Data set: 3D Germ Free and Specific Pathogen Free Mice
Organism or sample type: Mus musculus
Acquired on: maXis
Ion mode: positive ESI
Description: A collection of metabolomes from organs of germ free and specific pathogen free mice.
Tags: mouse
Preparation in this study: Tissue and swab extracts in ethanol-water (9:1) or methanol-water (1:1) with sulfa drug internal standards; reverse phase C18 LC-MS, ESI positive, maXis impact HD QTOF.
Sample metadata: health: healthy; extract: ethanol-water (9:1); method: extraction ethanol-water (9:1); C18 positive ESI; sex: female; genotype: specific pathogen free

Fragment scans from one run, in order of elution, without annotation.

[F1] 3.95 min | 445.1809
84.9637 ... 16
136.0813 ... 11
151.0823 ... 12
165.0493 ... 11
187.1003 ... 11
204.9637 ... 11
221.0774 ... 15
233.0776 ... 100
233.2341 ... 12
234.0798 ... 32
243.0467 ... 15
265.1138 ... 11
278.0925 ... 11
284.8826 ... 12
298.8907 ... 11
298.9250 ... 11
311.1311 ... 11
334.0960 ... 15
349.1554 ... 11
394.0844 ... 15
411.1589 ... 11
445.1872 ... 17

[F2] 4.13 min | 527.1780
114.1479 ... 11
121.0212 ... 11
122.0797 ... 11
149.0540 ... 11
153.0583 ... 11
153.0779 ... 11
154.0691 ... 11
170.1811 ... 11
181.0491 ... 100
185.0794 ... 15
186.0796 ... 11
193.0916 ... 15
236.0571 ... 11
290.0531 ... 11
303.0277 ... 10
317.1987 ... 12
325.0913 ... 13
335.0673 ... 10
341.2302 ... 10
351.1720 ... 11
369.1464 ... 13
412.1638 ... 11

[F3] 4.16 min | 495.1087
107.0494 ... 16
133.0354 ... 16
133.0686 ... 24
151.0378 ... 35
160.9928 ... 38
161.0568 ... 16
179.0007 ... 27
185.0773 ... 21
197.0166 ... 19
215.0217 ... 35
249.0440 ... 54
250.0462 ... 23
265.0139 ... 17
267.0558 ... 100
267.0966 ... 27
285.0190 ... 18
285.0648 ... 45
286.0701 ... 25
303.0298 ... 29
305.0297 ... 25
319.1134 ... 17
371.6905 ... 16

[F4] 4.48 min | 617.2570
127.0736 ... 5
127.1274 ... 5
141.0535 ... 5
161.1298 ... 6
194.0482 ... 7
203.1096 ... 6
227.0522 ... 5
237.0810 ... 5
260.0983 ... 5
269.0837 ... 8
294.0783 ... 5
305.1225 ... 6
317.1346 ... 5
335.1251 ... 6
357.1381 ... 5
372.8253 ... 6
375.4553 ... 6
398.9889 ... 7
456.1360 ... 6
457.1767 ... 6
485.2061 ... 7
617.2540 ... 100

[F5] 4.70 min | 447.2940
97.0678 ... 14
109.0746 ... 12
152.0787 ... 13
189.0936 ... 14
195.1051 ... 14
215.1361 ... 14
226.8819 ... 16
227.0856 ... 12
277.0233 ... 13
277.1441 ... 14
306.9384 ... 15
347.1457 ... 14
347.2087 ... 14
357.1613 ... 12
363.0005 ... 15
363.0497 ... 12
381.1006 ... 16
391.2216 ... 13
420.8986 ... 13
431.3450 ... 14
445.2767 ... 15
447.2932 ... 100

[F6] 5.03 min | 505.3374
91.0554 ... 11
97.1010 ... 12
98.0671 ... 16
109.0662 ... 12
119.0849 ... 12
164.1111 ... 14
207.1526 ... 12
215.0193 ... 16
246.0686 ... 14
263.1030 ... 14
266.1347 ... 13
267.1539 ... 18
293.1729 ... 13
336.0905 ... 13
361.2072 ... 11
372.1927 ... 12
391.2014 ... 17
392.1773 ... 11
393.2173 ... 13
408.9254 ... 13
433.2259 ... 11
505.3340 ... 100

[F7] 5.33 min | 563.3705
97.1009 ... 15
100.0037 ... 19
123.0788 ... 14
135.0791 ... 12
149.0223 ... 14
207.1123 ... 14
251.1395 ... 12
310.9559 ... 14
311.1137 ... 12
317.2054 ... 15
333.1867 ... 15
337.1004 ... 13
339.0009 ... 14
341.1748 ... 16
341.2225 ... 12
348.0309 ... 15
407.9127 ... 12
447.2263 ... 14
449.2506 ... 12
532.2504 ... 13
561.3708 ... 22
563.3726 ... 100

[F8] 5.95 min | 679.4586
110.1004 ... 9
123.0370 ... 8
127.1096 ... 9
141.0655 ... 10
161.1022 ... 8
183.1006 ... 9
184.0757 ... 8
185.0560 ... 9
198.1263 ... 8
226.1278 ... 11
227.1243 ... 8
229.1089 ... 9
344.2257 ... 10
351.2128 ... 9
375.0167 ... 10
416.2457 ... 10
475.0901 ... 9
495.2299 ... 15
533.0995 ... 9
595.0070 ... 10
602.2391 ... 9
679.4577 ... 100

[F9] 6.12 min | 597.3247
97.1024 ... 8
169.9887 ... 7
173.1261 ... 9
187.1489 ... 8
193.0882 ... 7
193.1545 ... 8
211.0947 ... 7
221.0386 ... 8
227.1248 ... 8
287.0907 ... 8
379.2233 ... 8
387.2278 ... 10
409.2155 ... 15
410.2211 ... 8
413.2246 ... 7
437.2123 ... 11
438.2219 ... 10
481.9069 ... 9
513.2794 ... 8
595.3393 ... 13
595.3788 ... 13
597.3218 ... 100

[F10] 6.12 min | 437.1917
107.0841 ... 18
119.0846 ... 15
123.0785 ... 20
125.0980 ... 15
153.0898 ... 15
162.1379 ... 16
182.8904 ... 16
196.1108 ... 15
227.1087 ... 17
256.0169 ... 15
265.1943 ... 21
286.1484 ... 14
291.0314 ... 22
303.1183 ... 15
331.2131 ... 15
333.1696 ... 15
345.0476 ... 17
375.0349 ... 20
393.1412 ... 17
405.2104 ... 15
435.2694 ... 18
437.1929 ... 100

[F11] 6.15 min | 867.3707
80.9499 ... 7
163.1088 ... 7
169.1242 ... 6
182.0151 ... 6
184.0752 ... 6
203.0668 ... 7
274.0889 ... 9
400.2480 ... 6
416.2081 ... 6
424.1660 ... 7
437.1880 ... 12
453.1670 ... 100
453.2699 ... 6
454.1690 ... 28
455.1728 ... 11
456.1778 ... 8
458.1073 ... 6
564.9963 ... 6
729.0145 ... 6
781.1276 ... 6
822.2341 ... 7
854.4112 ... 6

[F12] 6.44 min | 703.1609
109.0995 ... 7
127.0535 ... 7
130.0737 ... 7
203.9974 ... 6
207.1010 ... 8
250.0414 ... 7
255.2801 ... 6
277.2215 ... 7
288.1938 ... 6
336.1887 ... 6
337.1005 ... 7
371.0730 ... 10
389.0439 ... 41
390.0450 ... 19
391.0458 ... 19
407.0577 ... 100
407.1067 ... 7
408.0611 ... 34
409.0553 ... 37
437.2566 ... 6
531.5904 ... 6
537.2703 ... 6

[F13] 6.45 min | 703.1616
227.1301 ... 4
267.0570 ... 6
371.0817 ... 5
389.0466 ... 37
390.0489 ... 8
391.0416 ... 15
407.0571 ... 100
408.0588 ... 29
409.0541 ... 34
410.0563 ... 5

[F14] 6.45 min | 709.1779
118.8962 ... 5
167.0704 ... 5
227.1271 ... 7
254.1411 ... 5
311.2083 ... 6
334.0998 ... 5
337.1034 ... 100
337.1416 ... 6
338.1070 ... 20
339.1099 ... 5
391.0394 ... 6
392.0438 ... 6
393.2163 ... 6
393.2563 ... 6
395.0668 ... 6
399.0775 ... 17
409.0550 ... 18
409.1220 ... 5
410.0635 ... 6
411.0516 ... 7
456.2167 ... 5
707.3824 ... 5

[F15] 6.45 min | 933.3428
149.0951 ... 9
223.0563 ... 11
268.0511 ... 9
274.0927 ... 19
287.1553 ... 10
292.0977 ... 8
334.0888 ... 9
337.1588 ... 9
338.1057 ... 15
339.1071 ... 10
373.0980 ... 8
391.0872 ... 10
394.4161 ... 9
404.1195 ... 9
525.1703 ... 9
619.1291 ... 18
619.2228 ... 100
620.2284 ... 38
621.2324 ... 18
622.2218 ... 11
623.2107 ... 14
637.2267 ... 9

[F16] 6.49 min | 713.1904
219.1460 ... 11
222.1252 ... 12
228.1380 ... 11
287.2229 ... 13
291.1950 ... 19
334.1037 ... 11
336.2144 ... 12
337.0642 ... 11
337.1033 ... 100
338.1059 ... 54
339.1074 ... 14
362.8146 ... 11
399.0723 ... 83
399.1237 ... 11
400.0807 ... 28
402.0486 ... 11
403.0656 ... 12
411.0465 ... 12
417.0836 ... 35
451.0421 ... 11
458.0744 ... 11
567.3123 ... 11

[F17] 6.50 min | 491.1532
105.0324 ... 14
149.0590 ... 14
150.0603 ... 5
251.2973 ... 4
334.0966 ... 100
334.7335 ... 4
335.0992 ... 4
336.0907 ... 5
389.0454 ... 6
389.0859 ... 5
399.0782 ... 5
407.1145 ... 5
475.1061 ... 10
476.1115 ... 6
485.6859 ... 4

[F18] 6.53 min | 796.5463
87.0450 ... 26
170.8688 ... 30
184.0729 ... 26
185.0234 ... 21
259.0928 ... 20
259.1632 ... 19
281.1041 ... 20
299.1762 ... 25
337.1020 ... 44
349.1295 ... 20
370.8553 ... 19
373.0674 ... 26
487.2026 ... 25
504.1344 ... 21
622.9514 ... 23
636.3189 ... 19
659.6013 ... 19
686.0128 ... 19
725.3976 ... 21
735.4169 ... 21
751.1548 ... 20
796.5462 ... 100

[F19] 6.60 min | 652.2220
93.0732 ... 7
147.1188 ... 7
159.1126 ... 8
173.0925 ... 7
210.0954 ... 10
251.1649 ... 8
253.1472 ... 7
255.1087 ... 8
291.1271 ... 7
334.1508 ... 8
337.1056 ... 100
338.1070 ... 29
339.1142 ... 12
368.2340 ... 8
375.0821 ... 8
437.1407 ... 7
453.1482 ... 8
463.9729 ... 7
479.3021 ... 7
591.4146 ... 8
617.2936 ... 7
650.3364 ... 12

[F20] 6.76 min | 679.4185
113.0610 ... 13
195.1327 ... 14
228.9855 ... 15
233.0219 ... 15
237.1486 ... 14
270.1579 ... 15
282.1150 ... 20
285.1682 ... 15
313.1685 ... 15
315.1980 ... 13
386.9943 ... 14
398.2353 ... 15
401.3115 ... 18
410.2234 ... 18
434.0579 ... 13
449.3311 ... 14
461.2536 ... 14
497.1472 ... 15
501.2911 ... 14
577.3113 ... 13
600.3090 ... 13
679.4168 ... 100

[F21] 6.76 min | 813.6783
133.0882 ... 10
140.0662 ... 9
184.0724 ... 100
184.1039 ... 13
239.0995 ... 12
278.0862 ... 12
292.1082 ... 10
320.9126 ... 11
337.2065 ... 10
355.6937 ... 13
367.2429 ... 12
371.1689 ... 16
377.1176 ... 10
403.2013 ... 9
451.2377 ... 10
461.1086 ... 11
485.2523 ... 10
535.9030 ... 10
547.0598 ... 11
643.3486 ... 11
713.3487 ... 11
779.4749 ... 10

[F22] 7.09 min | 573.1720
115.0756 ... 10
161.1322 ... 7
166.0954 ... 9
201.1622 ... 8
215.1764 ... 8
219.0721 ... 12
227.1389 ... 7
233.0839 ... 7
235.1840 ... 8
243.2822 ... 8
265.1461 ... 9
269.8766 ... 8
308.0845 ... 8
322.1561 ... 7
326.0963 ... 10
360.1949 ... 7
365.1502 ... 9
381.0902 ... 11
381.1168 ... 12
384.2378 ... 7
415.2115 ... 8
573.1703 ... 100

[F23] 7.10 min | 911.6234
101.0580 ... 14
117.1017 ... 22
117.9983 ... 14
175.1346 ... 17
183.1030 ... 13
227.1300 ... 13
288.8114 ... 12
434.0199 ... 15
453.2111 ... 18
462.2526 ... 12
482.3090 ... 17
547.2729 ... 12
635.3809 ... 14
698.3596 ... 12
791.3620 ... 12
816.2148 ... 13
855.5164 ... 16
876.3226 ... 14
891.1965 ... 12
891.6713 ... 12
907.6862 ... 13
911.6329 ... 100

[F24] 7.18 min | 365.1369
97.9902 ... 3
105.0315 ... 14
106.0377 ... 8
109.0972 ... 7
123.0567 ... 7
131.8890 ... 4
160.9960 ... 7
163.0818 ... 7
165.0876 ... 4
194.0620 ... 4
199.0309 ... 8
243.0978 ... 16
260.0053 ... 5
272.2395 ... 6
273.8425 ... 7
277.2246 ... 7
307.1920 ... 4
341.1195 ... 4
361.2936 ... 5
363.2118 ... 6
365.1353 ... 100

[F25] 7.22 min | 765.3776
51.9377 ... 11
133.1017 ... 12
135.1183 ... 11
163.0748 ... 11
184.0727 ... 16
202.1446 ... 11
209.0966 ... 11
261.1797 ... 11
284.0209 ... 13
365.1333 ... 100
365.2300 ... 10
366.1411 ... 30
421.2292 ... 58
422.0239 ... 10
422.2370 ... 14
423.2417 ... 10
423.2704 ... 12
466.3045 ... 12
505.3510 ... 15
506.3416 ... 10
579.3278 ... 11
592.2745 ... 11

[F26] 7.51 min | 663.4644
91.0591 ... 14
133.0859 ... 11
145.0526 ... 13
184.0721 ... 34
207.0896 ... 10
231.1685 ... 10
235.0320 ... 10
242.2760 ... 10
265.1724 ... 14
271.0277 ... 17
310.2240 ... 10
346.8974 ... 11
383.1987 ... 10
401.2439 ... 10
436.2806 ... 11
494.1291 ... 11
521.0971 ... 12
523.3593 ... 10
547.1347 ... 11
599.4278 ... 10
661.4501 ... 12
663.4637 ... 100

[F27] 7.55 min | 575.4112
109.1014 ... 10
135.0376 ... 9
151.0702 ... 10
167.0089 ... 11
173.0977 ... 10
199.0675 ... 9
220.9328 ... 11
221.1485 ... 10
226.1188 ... 11
245.1432 ... 9
275.1271 ... 11
310.0348 ... 9
383.2141 ... 10
385.2559 ... 8
399.2751 ... 9
401.2954 ... 12
406.2272 ... 12
463.2281 ... 10
468.1870 ... 10
517.3011 ... 8
573.3489 ... 11
575.4127 ... 100

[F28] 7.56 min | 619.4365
107.0885 ... 9
109.0267 ... 9
117.9552 ... 7
141.0937 ... 11
152.0074 ... 8
190.1253 ... 9
197.9389 ... 9
237.1608 ... 7
249.1464 ... 7
269.8508 ... 7
274.0895 ... 8
307.0146 ... 8
319.2268 ... 8
339.2290 ... 8
382.2613 ... 7
463.1682 ... 9
548.7859 ... 9
554.3695 ... 8
591.2162 ... 8
603.9818 ... 8
617.3937 ... 7
619.4371 ... 100

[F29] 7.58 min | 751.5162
102.0477 ... 6
134.0945 ... 5
155.1137 ... 5
163.1144 ... 6
179.1387 ... 5
218.9195 ... 5
227.1274 ... 5
247.1519 ... 5
283.0173 ... 6
341.2082 ... 7
362.2773 ... 5
385.1781 ... 6
495.3540 ... 5
509.3191 ... 5
553.3781 ... 6
579.5279 ... 5
594.3335 ... 5
597.0649 ... 7
711.9586 ... 7
748.6134 ... 6
749.4363 ... 9
751.5173 ... 100

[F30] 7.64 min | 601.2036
133.0835 ... 12
221.1485 ... 12
233.0811 ... 23
234.0759 ... 10
264.3152 ... 14
269.1915 ... 12
285.2184 ... 10
309.8948 ... 10
343.2084 ... 12
345.1223 ... 11
345.2220 ... 12
349.2930 ... 12
381.0927 ... 26
392.0235 ... 12
397.0498 ... 10
421.1223 ... 13
479.1643 ... 17
480.1684 ... 22
486.4088 ... 13
577.9321 ... 11
599.3787 ... 15
601.2056 ... 100

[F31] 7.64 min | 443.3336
86.0999 ... 14
87.0450 ... 16
132.9987 ... 10
133.0904 ... 14
142.9391 ... 14
175.1463 ... 13
185.0099 ... 10
186.0849 ... 12
200.0897 ... 12
204.1678 ... 9
211.1484 ... 12
227.1781 ... 12
283.1307 ... 12
329.2166 ... 18
340.2282 ... 9
362.1748 ... 9
385.1713 ... 17
386.1790 ... 9
401.2516 ... 11
441.2686 ... 12
441.3366 ... 18
443.3351 ... 100

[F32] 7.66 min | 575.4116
83.0489 ... 4
105.0331 ... 4
105.0535 ... 4
125.0939 ... 4
135.0723 ... 4
149.0584 ... 13
149.0928 ... 4
152.9672 ... 4
164.9244 ... 4
186.0768 ... 4
193.0860 ... 4
236.1456 ... 4
291.1475 ... 4
306.2176 ... 4
358.1573 ... 5
371.2307 ... 4
378.2070 ... 5
417.2520 ... 4
430.2354 ... 4
521.3330 ... 4
567.7984 ... 5
575.4121 ... 100

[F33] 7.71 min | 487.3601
121.0647 ... 5
135.0767 ... 6
151.0652 ... 7
172.0791 ... 5
183.9487 ... 7
193.0996 ... 6
194.0260 ... 5
203.0245 ... 6
215.1735 ... 5
219.1368 ... 5
229.1567 ... 5
255.0672 ... 5
257.2242 ... 6
279.0911 ... 5
323.1846 ... 5
331.8362 ... 6
345.2365 ... 6
355.1835 ... 5
366.2717 ... 5
379.0613 ... 5
397.0499 ... 5
487.3592 ... 100

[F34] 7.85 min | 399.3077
93.0715 ... 8
142.9512 ... 8
145.1030 ... 5
164.9297 ... 6
171.0823 ... 5
172.9490 ... 6
184.0597 ... 8
186.9566 ... 5
195.1746 ... 4
206.0699 ... 6
217.1029 ... 4
229.0068 ... 9
231.0842 ... 6
296.2989 ... 9
297.1412 ... 6
315.1983 ... 7
317.2132 ... 5
318.3010 ... 5
339.1517 ... 9
340.3168 ... 5
344.2150 ... 5
399.3073 ... 100

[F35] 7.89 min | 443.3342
159.0157 ... 2
179.0679 ... 6
180.0709 ... 3
192.1065 ... 2
231.0337 ... 4
259.0337 ... 5
277.0427 ... 3
287.1000 ... 4
287.1553 ... 2
315.0960 ... 9
316.1053 ... 2
316.1442 ... 3
325.1974 ... 5
333.1054 ... 11
334.1078 ... 3
343.1583 ... 4
344.2291 ... 3
345.1742 ... 2
371.1585 ... 2
389.1681 ... 11
390.2346 ... 2
443.3331 ... 100

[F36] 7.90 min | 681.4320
98.1044 ... 9
107.9665 ... 7
109.1019 ... 8
167.1013 ... 8
231.1623 ... 9
245.1338 ... 7
257.2211 ... 7
271.1289 ... 7
325.1890 ... 10
334.2778 ... 8
336.3016 ... 7
381.2242 ... 7
395.3127 ... 7
420.4494 ... 9
437.2523 ... 7
437.3520 ... 7
445.2331 ... 10
482.3836 ... 7
603.5321 ... 7
607.4648 ... 9
679.4422 ... 9
681.4304 ... 100

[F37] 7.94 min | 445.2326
123.0021 ... 10
179.0660 ... 12
233.0927 ... 5
259.0337 ... 14
288.1107 ... 4
315.0970 ... 18
333.1107 ... 6
343.1707 ... 6
371.1564 ... 4
389.1701 ... 15
443.3341 ... 100
445.2356 ... 25

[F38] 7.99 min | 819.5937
87.1007 ... 12
89.9377 ... 13
97.0990 ... 11
103.0401 ... 11
107.0823 ... 9
179.1839 ... 11
184.0719 ... 50
207.1382 ... 10
243.2205 ... 10
249.2500 ... 10
274.0805 ... 10
293.2933 ... 13
352.2877 ... 15
380.3128 ... 18
436.1434 ... 10
444.2007 ... 10
633.4341 ... 11
633.5791 ... 100
634.5858 ... 37
635.5840 ... 20
816.6929 ... 12
817.7078 ... 10

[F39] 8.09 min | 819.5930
109.1014 ... 25
111.1205 ... 11
126.0985 ... 11
145.9924 ... 9
149.1315 ... 10
184.0712 ... 89
185.0748 ... 31
233.1613 ... 10
261.1491 ... 10
274.0828 ... 10
293.2838 ... 16
354.1093 ... 9
443.2458 ... 11
491.5470 ... 9
523.8046 ... 10
632.5784 ... 10
633.5813 ... 100
633.6594 ... 21
634.5814 ... 43
635.5765 ... 20
703.3173 ... 11
703.4122 ... 10

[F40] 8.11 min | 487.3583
109.1033 ... 7
123.0831 ... 8
153.0678 ... 6
154.0654 ... 9
202.0739 ... 8
218.1932 ... 12
242.8482 ... 5
252.0442 ... 8
343.2263 ... 8
377.9087 ... 7
379.1501 ... 8
387.0209 ... 9
405.4749 ... 4
412.0660 ... 7
412.7846 ... 7
424.2277 ... 9
428.0110 ... 6
445.4788 ... 7
454.0746 ... 6
473.3361 ... 8
485.3170 ... 10
487.3586 ... 100

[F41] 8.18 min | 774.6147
97.1049 ... 11
104.1102 ... 10
164.0295 ... 10
171.1184 ... 14
174.1349 ... 11
184.0721 ... 100
186.0713 ... 12
259.8485 ... 13
317.2162 ... 11
336.3637 ... 13
339.2903 ... 10
341.3019 ... 11
352.2752 ... 11
430.9200 ... 9
435.2388 ... 9
442.2254 ... 11
509.3341 ... 10
605.5490 ... 10
633.5806 ... 21
634.5866 ... 18
673.3317 ... 11
689.2289 ... 10

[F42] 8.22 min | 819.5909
95.0850 ... 11
112.1202 ... 11
137.1361 ... 20
148.1669 ... 13
149.1849 ... 10
184.0736 ... 86
186.0802 ... 27
267.2641 ... 9
293.2846 ... 16
345.2366 ... 10
355.3150 ... 10
367.3152 ... 11
380.3164 ... 14
421.2668 ... 12
423.2419 ... 11
514.2310 ... 10
633.5799 ... 100
634.5832 ... 51
635.5815 ... 20
672.0681 ... 10
695.3060 ... 10
817.6449 ... 15

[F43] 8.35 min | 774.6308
89.0596 ... 11
104.1083 ... 13
107.0885 ... 11
125.0028 ... 12
141.1623 ... 10
184.0737 ... 100
185.0806 ... 12
195.0050 ... 15
267.2709 ... 11
288.2751 ... 11
297.0245 ... 11
304.1966 ... 12
331.0406 ... 12
336.3202 ... 16
409.8305 ... 13
441.2147 ... 12
451.2758 ... 14
605.5550 ... 12
633.5778 ... 25
634.5930 ... 23
772.6008 ... 11
774.6397 ... 14

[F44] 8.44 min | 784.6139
135.1183 ... 12
146.9884 ... 11
147.1138 ... 10
175.1330 ... 14
184.0746 ... 100
204.0853 ... 12
215.1648 ... 10
273.0437 ... 14
280.1781 ... 13
339.2846 ... 11
379.2510 ... 10
390.2712 ... 20
395.3486 ... 26
418.3057 ... 15
428.8877 ... 12
443.2372 ... 13
464.8678 ... 12
476.3208 ... 12
503.3042 ... 10
589.1102 ... 11
633.5786 ... 11
643.6201 ... 15

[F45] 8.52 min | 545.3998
126.0585 ... 9
128.0797 ... 10
176.8792 ... 14
203.0250 ... 15
251.0864 ... 9
261.1032 ... 11
263.0308 ... 12
301.2155 ... 9
309.3251 ... 15
316.0034 ... 12
319.2166 ... 10
320.1904 ... 9
333.1454 ... 10
337.1083 ... 10
383.2807 ... 12
386.2988 ... 11
401.6703 ... 11
419.2404 ... 12
426.3113 ... 15
434.2032 ... 11
504.9611 ... 17
545.4015 ... 100

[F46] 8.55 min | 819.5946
82.0772 ... 6
112.9829 ... 7
135.1186 ... 12
153.0706 ... 7
155.0152 ... 6
155.1038 ... 6
165.1631 ... 7
184.0726 ... 82
184.1027 ... 8
185.0791 ... 7
267.2620 ... 12
293.2742 ... 6
365.2953 ... 6
367.3200 ... 7
381.3256 ... 8
552.3126 ... 6
633.5820 ... 100
634.5862 ... 54
635.5934 ... 9
685.4669 ... 6
816.6512 ... 7
817.6506 ... 7

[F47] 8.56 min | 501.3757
115.9689 ... 6
125.0940 ... 9
163.1474 ... 9
184.8948 ... 6
222.8874 ... 9
290.8730 ... 9
301.0154 ... 9
301.0429 ... 10
313.1299 ... 6
341.1789 ... 6
355.2704 ... 9
391.1900 ... 7
392.3546 ... 6
401.2441 ... 5
440.3217 ... 8
449.3102 ... 6
455.3220 ... 6
462.3006 ... 7
492.9326 ... 8
493.4182 ... 9
499.3903 ... 6
501.3752 ... 100

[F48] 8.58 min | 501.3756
90.9775 ... 9
107.0864 ... 11
119.9998 ... 11
125.1338 ... 10
135.1184 ... 11
152.1128 ... 12
158.9646 ... 9
186.0957 ... 10
187.9878 ... 11
199.1292 ... 8
240.2349 ... 11
242.2387 ... 9
286.1759 ... 8
316.7737 ... 7
363.3219 ... 7
369.1957 ... 7
376.1375 ... 8
414.2444 ... 7
487.5712 ... 9
499.2811 ... 8
499.3877 ... 8
501.3771 ... 100

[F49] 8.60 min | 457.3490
107.0884 ... 10
125.1338 ... 11
139.0398 ... 9
141.9994 ... 10
144.9710 ... 9
159.0749 ... 13
163.0887 ... 11
169.0443 ... 12
211.0850 ... 10
215.0191 ... 10
231.2045 ... 11
306.0712 ... 9
316.1159 ... 10
339.2241 ... 8
343.2192 ... 16
345.2772 ... 9
373.2553 ... 8
411.2701 ... 8
437.3394 ... 9
455.2657 ... 11
455.3509 ... 10
457.3502 ... 100

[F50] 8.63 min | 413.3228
154.0631 ... 9
165.8164 ... 7
207.2068 ... 6
223.1988 ... 5
228.1769 ... 8
237.1821 ... 8
241.2743 ... 8
248.2435 ... 8
249.1275 ... 6
267.2187 ... 11
283.2679 ... 4
318.2898 ... 6
319.1415 ... 5
355.2699 ... 6
368.2491 ... 10
408.1135 ... 4
411.2357 ... 7
413.3233 ... 100

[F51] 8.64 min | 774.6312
81.0699 ... 17
153.0852 ... 13
162.0522 ... 11
173.0140 ... 13
184.0735 ... 100
184.0949 ... 25
185.1234 ... 14
237.2219 ... 17
339.2852 ... 13
341.3007 ... 13
353.1711 ... 13
393.3352 ... 13
402.2955 ... 12
407.0139 ... 12
519.2469 ... 15
605.4872 ... 13
632.4936 ... 11
633.5792 ... 47
634.5858 ... 19
635.6470 ... 13
772.6851 ... 14
774.6333 ... 18

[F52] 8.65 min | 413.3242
97.0678 ... 17
101.0562 ... 10
105.8456 ... 11
115.9625 ... 11
119.0850 ... 13
123.1143 ... 12
134.9939 ... 10
146.9599 ... 8
153.1248 ... 12
159.1153 ... 7
197.1289 ... 11
219.0344 ... 16
252.0449 ... 7
268.0549 ... 7
277.0928 ... 10
281.0778 ... 6
299.1422 ... 9
308.9966 ... 9
309.1469 ... 9
321.2869 ... 10
385.2525 ... 12
413.3231 ... 100

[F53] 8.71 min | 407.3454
57.0023 ... 6
111.1185 ... 6
124.9961 ... 5
126.9415 ... 6
135.1115 ... 7
146.9934 ... 7
172.0428 ... 5
184.0735 ... 89
185.0739 ... 20
185.1398 ... 8
205.1945 ... 8
221.2225 ... 5
264.2683 ... 100
264.3217 ... 7
265.2724 ... 14
273.3003 ... 6
288.2007 ... 6
303.1918 ... 6
345.1261 ... 6
349.2745 ... 6
405.2728 ... 7
405.3303 ... 6

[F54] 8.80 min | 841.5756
110.0211 ... 18
120.9709 ... 17
184.0735 ... 91
207.9993 ... 100
237.2466 ... 15
249.1402 ... 16
260.8236 ... 21
293.2746 ... 18
306.2767 ... 15
316.0914 ... 15
339.2940 ... 14
552.3215 ... 15
633.5853 ... 24
634.5804 ... 19
657.5878 ... 25
659.5980 ... 72
660.6005 ... 44
661.6144 ... 14
706.7487 ... 15
738.0394 ... 15
778.5981 ... 21
837.7012 ... 27

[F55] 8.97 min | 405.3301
69.0633 ... 5
77.0423 ... 11
86.0969 ... 19
117.9596 ... 6
124.9999 ... 21
126.0049 ... 6
135.1139 ... 8
139.0728 ... 7
166.0623 ... 6
172.0480 ... 7
184.0733 ... 100
185.0992 ... 7
186.0633 ... 9
234.1368 ... 8
264.2702 ... 57
265.2707 ... 14
286.8592 ... 7
304.2589 ... 6
335.3001 ... 7
372.2694 ... 6
373.2212 ... 5
385.3224 ... 7

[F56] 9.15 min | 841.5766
81.0718 ... 19
111.0829 ... 21
113.1329 ... 16
139.1502 ... 16
151.1460 ... 18
159.0374 ... 24
178.1185 ... 20
184.0750 ... 100
207.9988 ... 59
242.8580 ... 19
327.1387 ... 16
349.1669 ... 16
351.2166 ... 16
406.9380 ... 17
633.5831 ... 16
659.5970 ... 93
660.5934 ... 44
661.5933 ... 17
694.9242 ... 16
759.6948 ... 23
802.4517 ... 17
838.6196 ... 23

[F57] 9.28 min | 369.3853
130.0625 ... 23
183.1854 ... 23
184.1623 ... 22
234.7549 ... 23
262.7891 ... 27
268.2650 ... 26
269.2702 ... 18
273.1297 ... 27
286.8325 ... 17
299.9886 ... 30
310.1402 ... 26
318.9893 ... 24
324.3285 ... 100
326.3305 ... 33
333.2651 ... 25
351.0746 ... 11
356.1703 ... 31
367.3256 ... 31

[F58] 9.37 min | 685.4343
89.0634 ... 14
101.1002 ... 16
115.0750 ... 11
195.9835 ... 13
226.1102 ... 13
227.1306 ... 13
253.1096 ... 14
300.3710 ... 17
323.1389 ... 12
339.2029 ... 12
365.1170 ... 13
391.2689 ... 14
416.8466 ... 12
427.2149 ... 12
448.3714 ... 13
466.7609 ... 15
496.2900 ... 13
551.3137 ... 14
562.3649 ... 14
656.2657 ... 11
683.4459 ... 12
685.4337 ... 100

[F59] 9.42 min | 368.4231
83.0107 ... 8
85.0663 ... 11
109.0992 ... 9
129.0666 ... 7
130.0871 ... 5
148.0845 ... 7
159.1149 ... 4
175.8360 ... 9
183.1864 ... 11
184.1859 ... 10
197.0642 ... 7
230.9596 ... 8
232.1090 ... 9
324.3246 ... 53
325.3396 ... 10
326.3321 ... 15
350.3261 ... 10
366.3971 ... 6
368.4236 ... 100

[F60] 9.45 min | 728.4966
117.0953 ... 28
175.1313 ... 21
177.1168 ... 15
182.0877 ... 17
200.0783 ... 13
209.1253 ... 15
215.1423 ... 16
233.1763 ... 12
233.9085 ... 13
285.2853 ... 13
291.2198 ... 15
339.2874 ... 25
340.2939 ... 31
365.1275 ... 14
367.3165 ... 12
453.3551 ... 13
683.5205 ... 13
685.4317 ... 100
686.4343 ... 37
687.4271 ... 28
724.4693 ... 14
728.4922 ... 13

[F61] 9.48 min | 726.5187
87.0430 ... 11
157.1201 ... 10
183.0410 ... 10
190.8931 ... 13
215.1473 ... 11
233.1781 ... 20
235.1472 ... 10
244.1633 ... 13
326.7066 ... 11
333.1770 ... 11
348.2974 ... 10
357.9232 ... 11
360.2398 ... 10
382.8126 ... 10
490.3219 ... 10
543.3685 ... 12
663.4525 ... 10
685.4337 ... 100
686.4354 ... 34
687.4413 ... 23
723.4585 ... 11
726.5130 ... 15

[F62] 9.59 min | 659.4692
99.0933 ... 12
115.0777 ... 16
131.0298 ... 16
137.0941 ... 12
162.9085 ... 16
254.9115 ... 12
284.8019 ... 14
345.2844 ... 13
351.7228 ... 14
375.1923 ... 14
434.9895 ... 12
439.1983 ... 15
457.2700 ... 12
489.3544 ... 14
495.2652 ... 100
516.3289 ... 15
536.1829 ... 13
551.3276 ... 51
564.3781 ... 15
607.3889 ... 36
657.4814 ... 17
659.4678 ... 66

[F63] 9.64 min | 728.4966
186.1230 ... 6
339.2881 ... 4
340.2971 ... 5
364.2625 ... 4
685.4355 ... 100
686.4397 ... 64
687.4393 ... 19
688.4465 ... 6
